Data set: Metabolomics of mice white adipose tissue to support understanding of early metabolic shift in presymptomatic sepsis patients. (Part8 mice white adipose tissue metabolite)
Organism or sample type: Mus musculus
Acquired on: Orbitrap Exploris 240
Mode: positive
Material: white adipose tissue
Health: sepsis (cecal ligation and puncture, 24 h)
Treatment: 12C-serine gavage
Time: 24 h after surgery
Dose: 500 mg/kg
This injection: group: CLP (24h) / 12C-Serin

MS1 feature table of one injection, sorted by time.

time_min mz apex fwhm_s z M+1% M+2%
13.14 114.055 5.3e4 9 - - -
13.16 551.346 6.8e4 10 - - -
13.16 244.227 6.1e4 8 - - -
13.16 309.936 5.7e4 8 - - -
13.16 207.174 5.3e4 7 - - -
13.17 564.359 8.9e4 52 - - -
13.17 269.137 6.4e4 7 - - -
13.17 185.154 6.1e4 12 - - -
13.17 335.279 5.6e4 5 - - -
13.17 181.987 5.5e4 3 - - -
13.18 496.421 2.5e5 7 1 32 -
13.18 672.525 1.3e5 10 - - -
13.18 199.133 6.9e4 37 - - -
13.18 233.175 6.8e4 16 - - -
13.18 229.143 6.5e4 7 - - -
13.18 278.246 5.4e4 8 - - -
13.19 557.348 9.5e4 139 - - -
13.19 522.753 6.7e4 12 - - -
13.19 331.889 6.4e4 10 - - -
13.19 469.329 6.2e4 10 - - -
13.20 365.303 7.4e4 56 - - -
13.20 245.051 6.2e4 5 - - -
13.20 308.279 5.6e4 4 - - -
13.20 384.838 5.6e4 9 - - -
13.21 565.855 7.7e4 21 - - -
13.21 230.890 6.3e4 11 - - -
13.21 150.112 6.1e4 12 - - -
13.21 489.315 5.8e4 5 - - -
13.22 206.988 6.7e4 13 - - -
13.22 154.123 5.7e4 8 - - -
13.22 453.398 5.6e4 6 - - -
13.23 628.499 2.0e5 10 1 42 -
13.23 97.101 7.3e4 47 - - -
13.23 303.289 6.9e4 7 - - -
13.23 448.350 6.0e4 11 - - -
13.23 422.803 5.7e4 7 - - -
13.23 121.954 5.4e4 9 - - -
13.24 328.011 7.1e4 6 - - -
13.24 701.409 7.0e4 14 - - -
13.24 336.326 6.7e4 7 - - -
13.24 700.521 6.7e4 5 - - -
13.24 89.964 6.4e4 15 - - -
13.24 73.969 5.5e4 5 - - -
13.25 253.946 7.4e4 25 - - -
13.25 573.358 6.4e4 7 - - -
13.25 196.126 5.8e4 17 - - -
13.26 131.070 8.0e4 81 - - -
13.26 700.261 6.2e4 11 - - -
13.26 282.204 5.6e4 7 - - -
13.28 584.473 2.6e5 10 1 36 -
13.28 369.384 7.1e4 7 - - -
13.28 181.987 6.5e4 17 - - -
13.28 397.272 6.5e4 12 - - -
13.28 320.920 6.4e4 6 - - -
13.28 315.253 6.0e4 4 - - -
13.28 591.496 5.9e4 11 - - -
13.28 281.211 5.6e4 12 - - -
13.28 270.279 5.2e4 4 - - -
13.29 168.102 6.9e4 4 - - -
13.29 579.361 6.8e4 16 - - -
13.29 380.337 6.6e4 18 - - -
13.29 237.185 6.5e4 24 - - -
13.29 148.097 6.4e4 18 - - -
13.30 631.393 8.2e4 17 - - -
13.30 601.374 7.5e4 12 - - -
13.30 139.075 7.2e4 61 - - -
13.30 106.086 6.3e4 9 - - -
13.30 141.001 6.0e4 8 - - -
13.30 672.411 5.7e4 7 - - -
13.31 541.450 1.0e5 11 - - -
13.31 361.222 6.9e4 39 - - -
13.31 175.036 6.2e4 7 - - -
13.32 195.101 5.9e4 8 - - -
13.33 653.406 7.4e4 15 - - -
13.33 244.227 6.5e4 8 - - -
13.34 656.494 7.7e4 11 - - -
13.34 144.102 6.8e4 18 - - -
13.34 238.099 5.9e4 5 - - -
13.35 540.447 2.9e5 10 - - -
13.35 415.211 8.0e4 61 - - -
13.35 172.170 6.5e4 20 - - -
13.35 163.075 6.0e4 3 - - -
13.36 230.890 8.6e4 7 - - -
13.36 216.086 5.2e4 8 - - -
13.37 184.133 6.6e4 22 - - -
13.37 716.437 6.6e4 3 - - -
13.37 330.009 6.4e4 6 - - -
13.37 148.977 5.9e4 5 - - -
13.38 496.421 2.7e5 11 1 29 -
13.38 587.868 8.8e4 23 - - -
13.38 207.159 7.1e4 37 - - -
13.38 70.073 6.2e4 14 - - -
13.38 513.823 5.7e4 9 - - -
13.40 612.468 8.5e4 16 - - -
13.40 207.174 8.2e4 8 - - -
13.40 491.309 7.4e4 12 - - -
13.40 337.932 6.7e4 22 - - -
13.40 270.279 5.5e4 3 - - -
13.41 431.777 7.1e4 24 - - -
13.41 93.070 5.8e4 5 - - -
